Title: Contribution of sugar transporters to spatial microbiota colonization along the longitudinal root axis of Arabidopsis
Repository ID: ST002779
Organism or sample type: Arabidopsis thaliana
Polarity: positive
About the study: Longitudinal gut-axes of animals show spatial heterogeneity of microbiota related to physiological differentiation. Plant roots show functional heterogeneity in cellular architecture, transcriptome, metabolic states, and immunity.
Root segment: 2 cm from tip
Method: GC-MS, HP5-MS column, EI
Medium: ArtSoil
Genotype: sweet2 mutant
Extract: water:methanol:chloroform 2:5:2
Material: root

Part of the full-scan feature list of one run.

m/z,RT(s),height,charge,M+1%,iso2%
83.1,938,3.8e4,-,-,-
95.1,938,3.4e4,-,-,-
187.1,938,3.3e4,-,-,-
97.1,938,3.3e4,-,-,-
185.1,938,3.2e4,1,18,-
159.1,938,3.2e4,1,15,6
81.1,938,2.8e4,-,-,-
243.1,938,2.8e4,1,22,7
98.1,938,2.7e4,-,-,-
143.1,938,2.7e4,-,-,-
134.0,938,2.3e4,-,-,-
229.1,938,2.1e4,1,27,11
171.1,938,1.9e4,-,-,-
67.1,938,1.9e4,-,-,-
111.1,938,1.9e4,-,-,-
72.1,938,1.8e4,-,-,-
257.2,938,1.8e4,1,30,10
105.0,938,1.6e4,-,-,-
61.0,938,1.6e4,1,9,7
71.1,938,1.5e4,-,-,-
189.1,956,2.4e4,1,18,13
259.1,956,4.5e4,1,23,11
73.1,956,3.1e4,-,-,-
305.1,975,1.7e5,1,29,15
217.1,975,1.6e5,1,21,9
318.1,975,9.2e4,-,-,-
191.1,975,8.0e4,1,20,9
319.1,975,4.0e4,-,-,-
265.1,975,4.0e4,1,25,-
204.1,975,3.3e4,-,-,-
129.0,975,1.8e4,-,-,-
320.1,975,1.7e4,1,31,7
133.0,975,1.6e4,-,-,-
147.1,975,1.3e5,1,16,10
73.1,975,1.1e5,1,10,-
432.2,975,1.8e4,-,-,-
355.1,976,1.7e5,1,36,23
281.0,976,8.9e4,1,28,18
221.1,976,8.5e4,1,24,14
207.0,976,4.0e4,1,19,13
341.0,976,2.6e4,1,34,24
415.1,976,1.9e4,1,42,-
295.1,976,1.6e4,1,33,21
429.1,976,2.9e4,1,40,29
503.1,976,1.7e4,1,52,-
319.1,986,1.6e4,1,29,16
337.3,1012,2.4e4,1,32,-
81.1,1012,1.8e4,-,-,-
67.1,1012,1.6e4,-,-,-
117.0,1014,1.7e4,-,-,-
339.3,1014,1.7e4,1,29,-
314.3,1014,1.8e4,1,29,9
79.1,1015,4.0e4,-,-,-
93.1,1015,1.8e4,-,-,-
108.1,1015,1.6e4,-,-,-
73.1,1015,3.5e4,-,-,-
95.1,1015,2.1e4,-,-,-
129.0,1015,1.6e4,-,-,-
333.1,1018,1.9e4,1,36,18
357.2,1020,2.0e4,1,33,12
73.1,1023,3.4e5,1,11,-
129.0,1023,2.8e5,1,14,-
75.0,1023,2.6e5,1,8,7
133.0,1023,8.4e4,-,-,-
69.1,1023,4.9e4,-,-,-
159.1,1023,3.1e4,1,16,6
98.1,1023,2.7e4,-,-,-
81.1,1023,2.6e4,-,-,-
134.0,1023,2.3e4,-,-,-
171.1,1023,2.0e4,1,20,-
341.3,1023,9.2e5,1,27,7
117.0,1023,6.7e5,1,10,4
132.0,1023,4.0e5,-,-,-
145.1,1023,2.7e5,1,13,-
356.3,1023,1.2e5,1,30,8
201.1,1023,9.9e4,-,-,-
131.0,1023,9.7e4,-,-,-
313.2,1023,5.7e4,1,28,-
297.3,1023,4.9e4,1,27,-
83.1,1023,3.8e4,-,-,-
97.1,1023,3.5e4,-,-,-
116.1,1023,3.5e4,-,-,-
187.1,1023,3.5e4,-,-,-
257.2,1023,3.3e4,1,26,8
185.1,1023,3.3e4,1,18,-
95.1,1023,3.1e4,-,-,-
143.0,1023,2.5e4,-,-,-
111.1,1023,2.1e4,-,-,-
71.1,1023,2.0e4,-,-,-
243.2,1023,2.0e4,-,-,-
67.1,1023,1.9e4,-,-,-
271.2,1023,1.7e4,1,24,11
84.1,1023,1.6e4,-,-,-
72.1,1023,1.6e4,-,-,-
202.1,1025,2.6e4,-,-,-
211.0,1026,1.9e4,1,18,-
299.1,1026,3.7e4,1,24,14
227.0,1026,2.8e4,1,20,-
315.1,1026,2.1e4,1,27,29
242.1,1027,2.0e4,-,-,-
414.2,1027,6.2e4,1,34,17
333.1,1032,1.8e4,-,-,-
147.1,1037,1.1e5,1,16,10
221.1,1037,1.0e5,1,22,13
73.1,1037,9.6e4,1,9,-
281.0,1037,8.1e4,1,28,18
207.0,1037,4.6e4,1,22,15
429.1,1038,1.4e5,1,43,29
355.1,1038,1.4e5,1,35,24
341.0,1038,3.3e4,1,31,24
295.1,1038,2.7e4,1,31,20
401.0,1038,1.6e4,1,38,27
415.1,1038,1.6e4,1,43,26
73.1,1075,3.4e4,-,-,-
299.1,1075,2.4e4,1,28,19
387.1,1075,2.2e4,1,33,21
147.0,1094,1.2e5,1,17,9
281.0,1094,1.2e5,1,28,18
355.1,1094,1.1e5,1,36,23
221.1,1094,1.1e5,1,25,14
429.1,1094,1.1e5,1,44,28
73.1,1094,1.0e5,1,9,-
207.0,1094,5.9e4,1,20,14
503.2,1094,5.1e4,1,52,-
341.0,1094,3.5e4,1,33,21
295.1,1094,3.2e4,1,31,20
505.2,1094,1.9e4,1,35,15
415.1,1094,1.7e4,1,39,28
267.0,1094,1.6e4,1,28,21
355.1,1148,1.7e5,1,37,23
221.1,1148,1.2e5,1,24,14
281.0,1148,1.1e5,1,27,17
147.1,1148,1.1e5,1,16,9
73.1,1148,9.7e4,1,10,-
429.1,1148,7.8e4,1,44,-
207.0,1148,6.4e4,1,22,14
295.1,1148,3.8e4,1,32,19
341.0,1148,3.2e4,1,36,23
431.1,1148,2.4e4,1,32,14
267.0,1148,1.8e4,1,27,19
415.1,1148,1.7e4,1,41,28
369.1,1148,1.5e4,1,40,27
503.2,1148,3.8e4,1,47,-
186.1,1171,2.0e4,1,16,8
361.2,1198,1.1e5,1,31,15
217.1,1198,4.1e4,1,23,14
437.2,1198,1.8e4,1,42,23
355.1,1198,1.5e5,1,36,23
147.1,1198,1.2e5,1,16,10
221.1,1198,1.2e5,1,24,14
73.1,1198,1.1e5,1,9,-
429.1,1198,1.1e5,1,43,-
281.0,1198,9.8e4,1,29,18
295.1,1198,3.8e4,1,33,21
431.1,1198,3.4e4,1,29,12
369.1,1198,1.8e4,1,40,25
267.0,1198,1.7e4,1,31,23
341.0,1198,3.1e4,1,34,24
503.1,1198,2.5e4,1,53,-
239.2,1201,1.5e4,1,17,4
73.0,1206,2.5e4,-,-,-
239.2,1206,2.1e4,1,18,3
185.1,1235,4.3e4,1,13,-
204.1,1240,2.1e4,-,-,-
361.2,1240,1.7e4,1,31,17
355.1,1244,1.2e5,1,35,25
221.1,1244,1.1e5,1,23,15
147.0,1244,1.1e5,1,17,9
281.0,1244,9.8e4,1,28,18
429.1,1244,9.7e4,1,42,30
73.1,1244,7.9e4,1,9,-
295.1,1244,3.8e4,1,30,19
341.0,1244,3.0e4,1,34,23
369.1,1244,1.9e4,1,38,24
267.0,1244,1.7e4,1,26,19
503.2,1245,3.6e4,1,48,-
267.2,1267,2.1e4,1,21,-
73.1,1272,2.8e4,-,-,-
148.0,1273,2.0e4,-,-,-
267.2,1273,2.5e4,-,-,-
221.1,1288,9.2e4,1,23,14
147.1,1288,8.7e4,1,16,-
281.0,1288,8.1e4,1,29,18
73.1,1288,6.3e4,1,12,-
295.1,1288,3.2e4,1,34,19
355.1,1288,9.8e4,1,36,25
429.1,1288,6.6e4,1,42,29
503.2,1288,2.7e4,1,48,-
341.0,1288,2.3e4,1,36,29
217.1,1298,1.5e4,-,-,-
324.1,1317,2.3e4,1,28,13
217.1,1317,2.0e4,-,-,-
361.2,1317,1.9e4,1,34,14
204.1,1320,1.4e5,1,22,10
217.1,1320,2.8e4,-,-,-
191.0,1320,3.2e4,1,21,-
147.1,1329,8.2e4,1,16,-
73.1,1329,6.5e4,1,11,-
355.1,1329,8.5e4,1,35,24
221.1,1329,8.3e4,1,25,14
